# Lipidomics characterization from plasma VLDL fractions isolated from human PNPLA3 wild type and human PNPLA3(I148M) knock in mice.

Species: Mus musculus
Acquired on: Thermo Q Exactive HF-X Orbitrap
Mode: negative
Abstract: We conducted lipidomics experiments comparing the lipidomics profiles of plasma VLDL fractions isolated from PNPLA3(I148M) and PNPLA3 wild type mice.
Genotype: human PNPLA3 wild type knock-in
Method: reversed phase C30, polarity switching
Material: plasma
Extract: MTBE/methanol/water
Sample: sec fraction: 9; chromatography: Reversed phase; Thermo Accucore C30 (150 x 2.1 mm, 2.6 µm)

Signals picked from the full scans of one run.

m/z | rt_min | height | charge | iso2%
223.8486 | 1.00 | 1.1e6 | - | -
219.8453 | 1.00 | 1.1e6 | - | -
301.8633 | 1.00 | 1.0e6 | - | -
265.8510 | 1.00 | 7.3e5 | - | -
221.8423 | 1.00 | 7.3e5 | - | -
248.9004 | 1.00 | 5.5e5 | - | -
267.8477 | 1.00 | 4.9e5 | - | -
343.9104 | 1.00 | 4.8e5 | - | -
229.9204 | 1.00 | 2.8e5 | - | -
241.9945 | 1.01 | 4.6e5 | - | -
238.9317 | 1.01 | 2.3e5 | - | -
249.0417 | 1.07 | 3.0e5 | - | -
298.9434 | 1.07 | 2.5e5 | - | -
257.9395 | 1.07 | 2.1e5 | - | -
241.1446 | 1.09 | 3.5e5 | 1 | -
246.9059 | 1.09 | 2.3e5 | - | -
244.9082 | 1.09 | 2.3e5 | - | -
239.0925 | 1.10 | 2.2e5 | - | -
242.1765 | 1.15 | 3.3e5 | 1 | -
211.0973 | 1.15 | 2.6e5 | - | -
249.0459 | 1.24 | 5.1e5 | - | -
209.0946 | 1.27 | 6.3e5 | 1 | -
536.9750 | 1.28 | 2.7e5 | - | -
225.0718 | 1.30 | 4.4e5 | - | -
249.0495 | 1.30 | 3.5e5 | - | -
248.9044 | 1.31 | 4.1e5 | - | -
309.1713 | 1.36 | 2.6e5 | - | -
237.1262 | 1.38 | 6.0e5 | 1 | -
293.1763 | 1.39 | 8.3e5 | 1 | -
239.1291 | 1.41 | 4.0e5 | 1 | -
223.7980 | 1.48 | 2.2e5 | - | -
248.9538 | 1.53 | 2.3e5 | - | -
205.8394 | 1.54 | 1.2e6 | - | -
207.8365 | 1.54 | 1.1e6 | - | -
215.8683 | 1.54 | 9.2e5 | - | -
217.8653 | 1.54 | 5.2e5 | - | -
225.8972 | 1.54 | 3.4e5 | - | -
265.1577 | 1.60 | 4.3e5 | 1 | -
231.9317 | 1.68 | 3.0e6 | - | -
207.8365 | 1.68 | 1.5e6 | - | -
205.8394 | 1.68 | 1.5e6 | - | -
207.9310 | 1.68 | 4.5e5 | - | -
249.0428 | 1.68 | 4.1e5 | - | -
233.9308 | 1.68 | 3.1e5 | - | -
248.9005 | 1.69 | 4.6e5 | - | -
297.1533 | 1.72 | 4.8e5 | 1 | -
249.0488 | 1.86 | 4.4e5 | - | -
248.8989 | 1.98 | 4.7e5 | - | -
311.1691 | 2.01 | 7.8e5 | 1 | -
248.9538 | 2.01 | 2.8e5 | - | -
249.0494 | 2.13 | 4.3e5 | - | -
249.0423 | 2.19 | 4.4e5 | - | -
248.9048 | 2.25 | 4.0e5 | - | -
235.9262 | 2.30 | 8.3e6 | 1 | -
231.9317 | 2.30 | 2.5e6 | - | -
207.9310 | 2.30 | 7.2e5 | - | -
233.9308 | 2.30 | 6.2e5 | - | -
248.9011 | 2.30 | 5.3e5 | - | -
210.8839 | 2.30 | 5.1e5 | - | -
348.8589 | 2.30 | 3.3e5 | - | -
248.8969 | 2.38 | 3.1e5 | - | -
325.1846 | 2.43 | 5.4e5 | 1 | -
248.9538 | 2.52 | 2.5e5 | - | -
348.8700 | 2.68 | 3.8e6 | 1 | -
356.9012 | 2.68 | 2.5e6 | - | -
249.0455 | 2.89 | 5.6e5 | - | -
248.8964 | 2.90 | 2.4e5 | - | -
248.9018 | 2.96 | 5.6e5 | - | -
249.0412 | 3.04 | 3.4e5 | - | -
350.8675 | 3.22 | 7.4e5 | - | -
346.8723 | 3.27 | 4.9e6 | - | -
358.8993 | 3.27 | 1.1e6 | 1 | -
312.9112 | 3.27 | 9.9e5 | - | -
314.9094 | 3.27 | 4.7e5 | - | -
337.9065 | 3.27 | 4.4e5 | - | -
248.9538 | 3.27 | 2.8e5 | - | -
248.9405 | 3.27 | 2.6e5 | - | -
248.9012 | 3.29 | 5.7e5 | - | -
249.0451 | 3.34 | 6.0e5 | - | -
573.3912 | 3.36 | 3.4e6 | 1 | 6
248.9054 | 3.36 | 3.6e5 | - | -
249.0501 | 3.37 | 3.4e5 | - | -
572.3850 | 3.37 | 2.3e5 | - | -
485.3387 | 3.51 | 1.0e6 | 1 | 5
560.8765 | 3.51 | 8.5e5 | - | -
248.8993 | 3.51 | 5.6e5 | - | -
248.9538 | 3.51 | 2.7e5 | - | -
350.2708 | 3.64 | 2.3e5 | 1 | -
249.0448 | 3.79 | 5.9e5 | - | -
248.9053 | 3.79 | 3.4e5 | - | -
248.9538 | 3.84 | 2.7e5 | - | -
249.0058 | 3.84 | 2.5e5 | - | -
248.8993 | 3.88 | 5.9e5 | - | -
249.0426 | 3.91 | 4.3e5 | - | -
235.9262 | 3.94 | 7.7e6 | 1 | -
231.9317 | 3.94 | 4.7e6 | - | -
352.8542 | 3.94 | 1.7e6 | - | -
469.7817 | 3.94 | 1.5e6 | - | -
511.7928 | 3.94 | 8.0e5 | - | -
348.8595 | 3.94 | 6.2e5 | - | -
207.9310 | 3.94 | 5.6e5 | - | -
233.9308 | 3.94 | 5.2e5 | - | -
232.9312 | 3.94 | 4.1e5 | - | -
212.8817 | 3.94 | 2.8e5 | - | -
229.9374 | 3.94 | 2.3e5 | - | -
205.8394 | 3.95 | 2.8e5 | - | -
248.9539 | 3.98 | 2.9e5 | - | -
248.9048 | 4.00 | 4.8e5 | - | -
231.9317 | 4.10 | 8.7e5 | - | -
236.9301 | 4.10 | 2.4e5 | - | -
249.0455 | 4.15 | 6.0e5 | - | -
249.0493 | 4.24 | 4.8e5 | - | -
249.0412 | 4.27 | 2.6e5 | - | -
248.9409 | 4.31 | 2.4e5 | - | -
248.9056 | 4.42 | 3.5e5 | - | -
249.0019 | 4.42 | 2.4e5 | - | -
249.0447 | 4.43 | 6.1e5 | - | -
248.8985 | 4.48 | 5.4e5 | - | -
248.9023 | 4.57 | 6.2e5 | - | -
248.9448 | 4.60 | 2.5e5 | - | -
249.0062 | 4.61 | 2.3e5 | - | -
231.9317 | 4.64 | 1.4e6 | - | -
207.9309 | 4.64 | 3.7e5 | - | -
233.9308 | 4.64 | 3.0e5 | - | -
249.0490 | 4.66 | 4.8e5 | - | -
248.9414 | 4.70 | 2.4e5 | - | -
249.0420 | 4.75 | 3.9e5 | - | -
248.9539 | 4.79 | 3.5e5 | - | -
248.9451 | 4.80 | 2.3e5 | - | -
352.2863 | 4.85 | 2.1e6 | 1 | 4
249.0059 | 4.86 | 2.7e5 | - | -
248.9016 | 4.91 | 6.5e5 | - | -
249.0491 | 4.92 | 5.4e5 | - | -
248.9383 | 4.92 | 2.2e5 | - | -
249.0424 | 5.04 | 5.1e5 | - | -
249.0446 | 5.12 | 6.2e5 | - | -
562.8748 | 5.21 | 4.0e5 | - | -
248.9410 | 5.21 | 2.4e5 | - | -
249.0067 | 5.28 | 2.2e5 | - | -
249.0493 | 5.38 | 4.9e5 | - | -
231.9317 | 5.46 | 9.7e5 | - | -
248.9022 | 5.46 | 6.7e5 | - | -
248.9495 | 5.52 | 2.1e5 | - | -
231.9317 | 5.61 | 8.7e5 | - | -
248.9408 | 5.68 | 2.5e5 | - | -
249.0021 | 5.69 | 2.2e5 | - | -
248.8979 | 5.72 | 5.8e5 | - | -
249.0081 | 5.77 | 2.1e5 | - | -
248.9538 | 5.78 | 3.2e5 | - | -
249.0421 | 5.81 | 4.3e5 | - | -
248.8972 | 5.95 | 4.5e5 | - | -
248.9410 | 6.02 | 2.5e5 | - | -
248.9003 | 6.05 | 6.8e5 | - | -
249.0069 | 6.09 | 2.3e5 | - | -
249.0462 | 6.14 | 6.7e5 | - | -
248.9422 | 6.14 | 2.5e5 | - | -
249.0424 | 6.32 | 5.2e5 | - | -
249.0491 | 6.36 | 5.5e5 | - | -
248.9446 | 6.38 | 2.9e5 | - | -
248.9538 | 6.39 | 3.3e5 | - | -
468.9422 | 6.48 | 2.4e5 | - | -
620.8649 | 6.57 | 4.3e5 | - | -
504.9006 | 6.58 | 3.4e5 | - | -
606.8494 | 6.60 | 3.6e5 | - | -
249.0457 | 6.61 | 7.9e5 | - | -
248.9052 | 6.61 | 4.7e5 | - | -
248.9447 | 6.63 | 2.5e5 | - | -
249.0422 | 6.67 | 5.3e5 | - | -
248.9027 | 6.69 | 8.1e5 | - | -
516.9191 | 6.73 | 2.8e5 | - | -
618.8679 | 6.75 | 3.3e5 | - | -
248.8978 | 6.82 | 7.0e5 | - | -
502.9035 | 6.86 | 3.5e5 | - | -
249.0457 | 6.89 | 8.6e5 | - | -
518.9162 | 6.89 | 2.8e5 | 1 | -
470.9394 | 6.89 | 2.3e5 | - | -
570.8910 | 6.98 | 3.8e5 | - | -
248.9539 | 7.00 | 3.7e5 | - | -
552.8776 | 7.01 | 2.4e5 | - | -
725.6431 | 7.19 | 4.8e5 | - | -
586.9037 | 7.23 | 3.6e5 | - | -
572.8882 | 7.25 | 3.6e5 | - | -
584.9065 | 7.26 | 3.5e5 | - | -
248.8962 | 7.28 | 3.8e5 | - | -
520.9126 | 7.28 | 2.2e5 | - | -
745.6121 | 7.29 | 1.8e6 | 1 | -
248.9020 | 7.31 | 8.7e5 | - | -
588.9005 | 7.31 | 2.9e5 | - | -
654.8258 | 7.35 | 2.8e5 | - | -
249.0487 | 7.37 | 7.9e5 | - | -
604.8521 | 7.37 | 3.4e5 | - | -
574.8850 | 7.37 | 2.5e5 | - | -
813.5996 | 7.38 | 3.4e5 | - | -
249.0020 | 7.38 | 3.2e5 | - | -
249.0428 | 7.40 | 7.4e5 | - | -
726.6465 | 7.40 | 2.8e5 | - | -
248.9409 | 7.41 | 3.6e5 | - | -
249.0444 | 7.50 | 9.1e5 | - | -
248.9539 | 7.50 | 4.1e5 | - | -
622.8620 | 7.51 | 3.3e5 | - | -
